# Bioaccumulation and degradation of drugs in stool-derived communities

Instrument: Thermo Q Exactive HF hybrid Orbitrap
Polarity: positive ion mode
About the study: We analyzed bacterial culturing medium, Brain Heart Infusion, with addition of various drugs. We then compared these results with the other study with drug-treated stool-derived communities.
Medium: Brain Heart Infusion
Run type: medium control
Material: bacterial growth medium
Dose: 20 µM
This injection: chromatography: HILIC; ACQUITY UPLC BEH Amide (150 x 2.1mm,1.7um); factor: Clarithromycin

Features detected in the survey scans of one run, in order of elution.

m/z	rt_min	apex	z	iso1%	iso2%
126.0551	0.45	5.7e5	-	-	-
326.0469	0.45	4.0e5	-	-	-
537.5354	0.45	3.7e5	-	-	-
270.1236	0.45	3.4e5	-	-	-
122.0966	0.45	4.0e6	1	9	-
188.0930	0.45	2.6e6	-	-	-
124.0758	0.45	1.7e6	-	-	-
108.0810	0.45	1.2e6	-	-	-
379.1064	0.45	9.1e5	-	-	-
300.1706	0.45	8.0e5	-	-	-
360.0231	0.45	6.3e5	-	-	-
306.1214	0.45	6.0e5	-	-	-
268.0505	0.45	5.1e5	-	-	-
174.0761	0.45	4.2e5	-	-	-
155.1178	0.45	4.1e5	-	-	-
163.0866	0.45	4.1e5	-	-	-
327.0299	0.45	3.9e5	-	-	-
220.1445	0.46	2.4e6	1	17	-
385.9256	0.46	1.6e6	1	20	-
188.0740	0.46	1.6e6	-	-	-
61.0402	0.46	1.4e6	-	-	-
201.9910	0.46	8.0e5	-	-	-
140.1070	0.46	7.4e5	-	-	-
318.8866	0.46	6.4e5	-	-	-
286.1551	0.46	5.8e5	-	-	-
427.0620	0.46	4.9e5	-	-	-
163.0696	0.46	4.1e5	-	-	-
410.1712	0.46	3.6e5	-	-	-
128.0707	0.47	2.7e6	-	-	-
147.9837	0.47	4.2e5	-	-	-
258.0060	0.47	3.6e5	-	-	-
190.1186	0.47	3.3e5	-	-	-
255.0764	0.47	2.2e6	-	-	-
379.9627	0.47	3.5e5	-	-	-
281.0219	0.48	3.1e6	1	12	14
239.9954	0.48	2.9e6	-	-	-
315.1914	0.48	1.2e6	-	-	-
201.1234	0.48	7.8e5	-	-	-
239.0113	0.48	5.2e5	-	-	-
276.1231	0.48	4.9e5	-	-	-
100.1124	0.48	4.4e5	-	-	-
182.9756	0.48	4.2e5	-	-	-
120.0657	0.48	4.1e5	-	-	-
162.0662	0.49	4.3e6	-	-	-
354.2388	0.49	1.6e6	-	-	-
327.1915	0.49	1.2e6	-	-	-
228.1230	0.49	1.1e6	-	-	-
297.0532	0.49	8.6e5	-	-	-
230.1750	0.49	8.5e5	-	-	-
338.3418	0.49	4.5e5	-	-	-
341.9239	0.49	3.9e5	-	-	-
228.1958	0.49	3.6e5	-	-	-
115.0949	0.49	3.4e5	-	-	-
341.2072	0.49	3.3e5	-	-	-
301.1757	0.49	1.7e6	-	-	-
199.0011	0.49	8.9e5	-	-	-
216.1595	0.49	8.4e5	-	-	-
156.0655	0.49	4.9e5	-	-	-
182.9951	0.49	3.6e5	-	-	-
114.0552	0.50	4.2e6	-	-	-
197.0009	0.50	4.1e6	-	-	-
155.9742	0.50	1.6e6	-	-	-
303.0426	0.50	9.4e5	-	-	-
340.2232	0.50	8.8e5	1	34	-
407.9465	0.50	5.7e5	-	-	-
173.9848	0.50	5.4e5	-	-	-
442.9832	0.50	5.3e5	-	-	-
104.0709	0.50	5.0e5	-	-	-
264.1595	0.51	8.7e5	-	-	-
214.1438	0.51	4.1e5	-	-	-
262.1076	0.51	3.8e5	-	-	-
124.0871	0.51	3.3e6	1	7	-
164.0706	0.51	2.8e6	-	-	-
144.1019	0.51	2.3e6	-	-	-
326.0798	0.51	1.8e6	1	17	-
215.0849	0.51	1.4e6	-	-	-
110.5221	0.51	9.7e5	-	-	-
133.1054	0.51	5.9e5	-	-	-
250.1438	0.51	3.7e5	-	-	-
266.1500	0.51	3.6e5	-	-	-
156.1384	0.51	3.6e5	-	-	-
184.1161	0.51	3.4e5	-	-	-
271.2016	0.52	2.4e6	1	15	-
185.1284	0.52	2.1e6	-	-	-
121.0762	0.52	1.9e6	-	-	-
155.0815	0.52	1.9e6	-	-	-
111.0205	0.52	1.6e6	-	-	-
116.0708	0.52	1.6e6	-	-	-
239.1390	0.52	1.5e6	-	-	-
89.5071	0.52	1.1e6	-	-	-
390.2386	0.52	9.2e5	-	-	-
326.2074	0.52	8.9e5	-	-	-
287.1601	0.52	8.1e5	-	-	-
384.3472	0.52	7.3e5	-	-	-
291.1702	0.52	7.1e5	-	-	-
109.0226	0.52	6.7e5	-	-	-
218.1540	0.52	4.8e5	-	-	-
74.0605	0.52	4.4e5	-	-	-
356.2544	0.53	3.6e6	1	20	-
398.2287	0.53	1.2e6	-	-	-
299.1600	0.53	9.3e5	-	-	-
212.1281	0.53	6.5e5	-	-	-
188.1281	0.53	2.2e6	-	-	-
236.1281	0.53	1.9e6	1	17	-
285.1440	0.53	1.8e6	-	-	-
231.1164	0.53	1.7e6	-	-	-
81.0166	0.53	1.7e6	-	-	-
275.1390	0.53	1.3e6	1	22	-
98.0603	0.53	1.2e6	-	-	-
342.2388	0.53	1.1e6	-	-	-
171.1492	0.53	9.0e5	-	-	-
158.1176	0.53	8.9e5	-	-	-
343.2228	0.53	8.7e5	-	-	-
312.0639	0.53	7.5e5	-	-	-
300.1344	0.53	7.1e5	-	-	-
289.1756	0.53	6.7e5	-	-	-
226.1074	0.53	6.4e5	-	-	-
265.1547	0.53	6.2e5	-	-	-
279.1704	0.53	6.0e5	-	-	-
367.1063	0.53	5.5e5	-	-	-
237.1234	0.53	5.3e5	-	-	-
305.1860	0.53	4.8e5	-	-	-
70.0657	0.53	4.0e5	-	-	-
92.0373	0.53	3.9e5	-	-	-
373.9617	0.53	3.9e5	-	-	-
335.1964	0.53	3.8e5	-	-	-
150.0584	0.53	3.6e5	-	-	-
169.0972	0.54	3.2e6	-	-	-
152.0343	0.54	2.0e6	-	-	-
169.0608	0.54	1.9e6	-	-	-
112.0759	0.54	1.9e6	-	-	-
227.0113	0.54	1.5e6	-	-	-
452.1827	0.54	1.4e6	1	26	-
233.1034	0.54	1.3e6	-	-	-
243.1703	0.54	1.2e6	-	-	-
171.1129	0.54	9.2e5	-	-	-
116.0820	0.54	7.8e5	-	-	-
198.1239	0.54	7.5e5	-	-	-
126.0915	0.54	7.1e5	-	-	-
211.1079	0.54	6.9e5	-	-	-
324.1918	0.54	5.7e5	-	-	-
241.1183	0.54	5.7e5	-	-	-
229.1548	0.54	4.7e5	-	-	-
311.1599	0.54	4.2e5	-	-	-
321.1809	0.54	4.1e5	-	-	-
213.1234	0.54	4.0e5	-	-	-
141.1023	0.54	3.8e5	-	-	-
437.2760	0.54	3.7e5	-	-	-
313.1758	0.54	3.7e5	-	-	-
167.0816	0.55	1.8e6	-	-	-
230.1389	0.55	1.8e6	-	-	-
301.2123	0.55	1.7e6	-	-	-
212.0917	0.55	1.5e6	-	-	-
241.0270	0.55	1.0e6	-	-	-
233.9883	0.55	9.0e5	-	-	-
275.1601	0.55	8.4e5	-	-	-
198.1126	0.55	8.4e5	-	-	-
398.2651	0.55	8.4e5	-	-	-
402.0749	0.55	6.7e5	-	-	-
136.0618	0.55	6.2e5	-	-	-
406.1948	0.55	6.1e5	-	-	-
273.1445	0.55	6.1e5	-	-	-
239.1490	0.55	5.6e5	-	-	-
223.1077	0.55	5.4e5	-	-	-
379.1865	0.55	5.2e5	-	-	-
360.1804	0.55	4.0e5	-	-	-
289.1574	0.55	3.9e5	-	-	-
303.1704	0.55	3.2e5	-	-	-
257.1430	0.55	4.6e6	1	22	-
128.5138	0.55	4.6e6	-	-	-
217.9772	0.55	3.6e6	-	-	-
117.0059	0.55	3.4e6	-	-	-
196.9567	0.55	3.3e6	-	-	-
175.9827	0.55	2.8e6	-	-	-
319.1863	0.55	2.5e6	-	-	-
134.9563	0.55	1.7e6	-	-	-
108.0007	0.55	1.3e6	-	-	-
194.1288	0.55	1.3e6	-	-	-
172.0968	0.55	1.2e6	-	-	-
199.1442	0.55	1.2e6	-	-	-
232.0637	0.55	1.2e6	-	-	-
224.1395	0.55	5.7e5	-	-	-
268.0508	0.55	5.7e5	-	-	-
487.2918	0.55	5.7e5	-	-	-
344.2274	0.55	4.8e5	-	-	-
256.1751	0.55	4.7e5	-	-	-
280.1268	0.55	4.2e5	-	-	-
126.4942	0.56	4.3e6	-	-	-
147.0074	0.56	3.5e6	-	-	-
158.0634	0.56	2.3e6	-	-	-
97.0400	0.56	2.2e6	-	-	-
206.1289	0.56	9.1e5	-	-	-
152.1071	0.56	8.5e5	-	-	-
209.9440	0.56	6.2e5	-	-	-
365.9029	0.56	3.2e6	-	-	-
324.8761	0.56	2.0e6	-	-	-
176.9507	0.56	1.4e6	-	-	-
182.0812	0.56	8.7e5	-	-	-
255.9630	0.57	2.5e6	-	-	-
223.9686	0.57	1.8e6	-	-	-
274.1838	0.57	1.1e6	-	-	-
254.9645	0.58	4.3e6	-	-	-
221.9730	0.58	4.3e6	-	-	-
402.8901	0.58	3.5e6	-	-	-
143.9902	0.58	1.7e6	-	-	-
130.0864	0.58	1.0e6	-	-	-
145.9857	0.59	4.0e6	-	-	-
111.0636	0.59	2.5e6	-	-	-
161.0268	0.59	1.9e6	-	-	-
260.9560	0.59	1.6e6	-	-	-
62.9904	0.60	3.2e6	-	-	-
165.5011	0.60	3.1e6	-	-	-
373.0071	0.60	2.3e6	-	-	-
246.9312	0.60	2.2e6	-	-	-
83.0166	0.60	2.0e6	-	-	-
294.9935	0.60	1.7e6	-	-	-
62.0190	0.60	3.9e6	-	-	-
63.0070	0.60	2.5e6	-	-	-
81.0041	0.61	2.6e6	-	-	-
274.1836	0.61	1.6e6	-	-	-
297.9630	0.62	1.3e6	-	-	-
62.0190	0.63	3.1e6	-	-	-
81.0143	0.63	2.6e6	-	-	-
65.9940	0.63	2.4e6	-	-	-
162.0775	0.64	4.0e6	-	-	-
115.0504	0.64	2.7e6	-	-	-
453.3072	0.64	2.4e6	-	-	-
124.0758	0.65	3.6e6	-	-	-
305.1706	0.65	3.4e6	-	-	-
160.0968	0.65	3.1e6	-	-	-
146.0601	0.65	3.0e6	-	-	-
273.1809	0.65	2.2e6	-	-	-
168.1018	0.65	2.0e6	-	-	-
134.9563	0.65	1.0e6	-	-	-
96.0481	0.65	1.2e6	-	-	-
171.1493	0.65	1.2e6	-	-	-
283.1055	0.65	1.1e6	-	-	-
186.1125	0.65	1.0e6	-	-	-
439.2917	0.65	9.8e5	-	-	-
81.0145	0.66	2.3e6	-	-	-
339.1374	0.67	3.4e6	-	-	-
204.1231	0.67	2.3e6	-	-	-
174.1125	0.67	1.2e6	-	-	-
186.0761	0.67	1.7e6	-	-	-
188.0918	0.67	1.3e6	-	-	-
259.1652	0.68	1.8e6	-	-	-
336.1667	0.68	1.3e6	-	-	-
365.9028	0.68	1.2e6	-	-	-
293.1135	0.68	7.8e5	-	-	-
138.0914	0.69	3.8e6	-	-	-
149.0710	0.69	3.1e6	-	-	-
104.0709	0.69	1.3e6	-	-	-
421.2444	0.69	1.2e6	-	-	-
217.9773	0.69	2.6e6	-	-	-
196.9567	0.69	2.3e6	-	-	-
128.5139	0.69	2.1e6	-	-	-
220.9761	0.69	2.0e6	-	-	-
370.2336	0.69	1.6e6	-	-	-
275.1602	0.69	9.9e5	-	-	-
183.1322	0.69	8.0e5	-	-	-
241.0820	0.69	7.6e5	-	-	-
384.3474	0.69	6.9e5	-	-	-
324.8763	0.69	6.7e5	-	-	-
207.1856	0.70	2.4e6	-	-	-
108.0447	0.70	1.4e6	-	-	-
204.0868	0.70	1.4e6	-	-	-
135.0554	0.70	9.1e5	-	-	-
233.0956	0.70	8.3e5	-	-	-
151.0868	0.70	6.4e5	-	-	-
79.0359	0.71	3.3e6	-	-	-
78.8252	0.71	2.4e6	-	-	-
547.2795	0.71	6.3e5	-	-	-
96.0447	0.71	4.5e5	-	-	-
117.0059	0.71	2.4e6	-	-	-
199.9754	0.71	1.3e6	-	-	-
209.9439	0.71	6.5e5	-	-	-
292.0300	0.71	5.6e5	-	-	-
260.9991	0.71	5.0e5	-	-	-
111.0205	0.72	1.1e6	-	-	-
368.9026	0.72	6.8e5	-	-	-
333.0567	0.72	4.8e5	-	-	-
309.1449	0.72	4.4e5	-	-	-
173.1286	0.72	4.3e6	-	-	-
146.9804	0.72	3.1e6	-	-	-
122.0966	0.72	3.1e6	-	-	-
168.0631	0.72	2.9e6	-	-	-
128.0708	0.72	2.6e6	-	-	-
229.1547	0.72	2.0e6	-	-	-
87.0637	0.72	1.4e6	-	-	-
263.9989	0.72	1.4e6	-	-	-
208.0969	0.72	1.4e6	-	-	-
309.1556	0.72	1.1e6	-	-	-
331.9152	0.72	8.8e5	-	-	-
201.0694	0.72	4.7e5	-	-	-
222.9719	0.72	4.4e5	-	-	-
241.1699	0.73	1.4e6	-	-	-
213.1023	0.73	1.3e6	-	-	-
221.9679	0.73	1.2e6	-	-	-
236.0952	0.73	1.0e6	-	-	-
296.1354	0.73	8.9e5	-	-	-
342.0748	0.73	7.3e5	-	-	-
237.1234	0.73	7.0e5	-	-	-
301.1760	0.73	6.5e5	-	-	-
177.1023	0.73	6.4e5	-	-	-
358.2337	0.73	5.3e5	-	-	-
331.1378	0.73	4.7e5	-	-	-
229.0117	0.73	4.1e5	-	-	-
529.2654	0.73	3.5e5	-	-	-
184.9856	0.74	3.4e6	-	-	-
201.1235	0.74	1.6e6	-	-	-
159.1129	0.74	1.5e6	-	-	-
511.2555	0.74	1.1e6	1	40	-
132.0657	0.74	8.2e5	-	-	-
296.0691	0.74	6.4e5	-	-	-
282.1449	0.74	4.9e5	-	-	-
296.0329	0.74	4.5e5	-	-	-
287.1965	0.74	3.9e5	-	-	-
387.2029	0.74	3.8e5	-	-	-
142.0863	0.74	3.4e5	-	-	-
196.0969	0.74	3.4e5	-	-	-
156.0656	0.75	4.4e6	-	-	-
174.0762	0.75	2.3e6	-	-	-
196.0581	0.75	8.8e5	-	-	-
239.1391	0.75	7.6e5	-	-	-
218.9757	0.75	5.5e5	-	-	-
224.1393	0.75	5.4e5	-	-	-
287.1601	0.75	4.0e5	-	-	-
314.1473	0.75	3.8e5	-	-	-
97.9691	0.75	1.2e6	-	-	-
198.1126	0.75	1.2e6	-	-	-
764.4789	0.75	1.0e6	-	-	-
288.1344	0.75	7.0e5	-	-	-
439.1321	0.75	4.6e5	-	-	-
266.1500	0.75	3.9e5	-	-	-
143.9592	0.75	3.7e5	-	-	-
210.0760	0.75	3.2e5	-	-	-
118.0653	0.76	1.8e6	-	-	-
202.1227	0.76	5.2e5	-	-	-
291.1551	0.77	1.4e6	-	-	-
186.9810	0.77	1.3e6	-	-	-
212.0917	0.77	8.1e5	-	-	-
247.1078	0.77	8.1e5	-	-	-
140.9958	0.77	5.8e5	-	-	-
280.1809	0.77	4.9e5	-	-	-
270.1814	0.77	4.5e5	-	-	-
345.0792	0.77	4.2e5	-	-	-
473.1164	0.77	3.3e5	-	-	-
227.1543	0.77	4.2e6	1	19	-
138.9954	0.77	2.5e6	-	-	-
113.9639	0.77	1.6e6	-	-	-
328.9154	0.77	1.4e6	-	-	-
139.9879	0.77	1.3e6	-	-	-
110.0650	0.77	1.2e6	-	-	-
252.1231	0.77	9.1e5	-	-	-
70.0656	0.77	7.0e5	-	-	-
141.9834	0.77	5.5e5	-	-	-
202.1075	0.77	5.3e5	-	-	-
122.0602	0.77	5.2e5	-	-	-
110.5220	0.77	5.2e5	-	-	-
205.1700	0.78	4.4e6	1	19	-
60.0450	0.78	3.2e6	-	-	-
158.0813	0.78	2.5e6	-	-	-
176.0918	0.78	2.0e6	-	-	-
180.9898	0.78	1.6e6	-	-	-
317.0301	0.78	1.3e6	-	-	-
180.1019	0.78	1.1e6	-	-	-
210.1125	0.78	9.3e5	-	-	-
255.1340	0.78	9.3e5	-	-	-
291.1343	0.78	8.6e5	-	-	-
130.1592	0.78	7.6e5	-	-	-
184.0969	0.78	7.1e5	-	-	-
235.1077	0.78	6.2e5	-	-	-
269.1133	0.78	6.1e5	-	-	-
335.0325	0.78	5.2e5	-	-	-
284.1969	0.78	5.0e5	-	-	-
252.1344	0.78	4.5e5	-	-	-
303.1552	0.78	4.3e5	-	-	-
340.2236	0.78	4.0e5	-	-	-
226.0121	0.78	3.4e5	-	-	-
200.9958	0.79	9.0e5	-	-	-
95.0608	0.79	6.9e5	-	-	-
223.9884	0.79	6.6e5	-	-	-
455.2868	0.79	6.4e5	-	-	-
396.2131	0.79	6.4e5	-	-	-
224.0117	0.79	6.2e5	-	-	-
153.1023	0.79	4.5e5	-	-	-
111.0556	0.79	4.3e5	-	-	-
339.1552	0.79	3.9e5	-	-	-
112.0759	0.79	3.6e5	-	-	-
211.1442	0.79	3.6e5	-	-	-
159.9692	0.79	1.6e6	-	-	-
336.1894	0.79	1.3e6	-	-	-
261.1446	0.79	1.1e6	-	-	-
211.1265	0.79	9.9e5	-	-	-
280.0431	0.79	8.1e5	-	-	-
358.0567	0.79	7.3e5	-	-	-
109.0763	0.79	6.7e5	-	-	-
345.2216	0.79	5.6e5	-	-	-
178.0863	0.79	3.8e5	-	-	-
425.2759	0.79	3.4e5	-	-	-
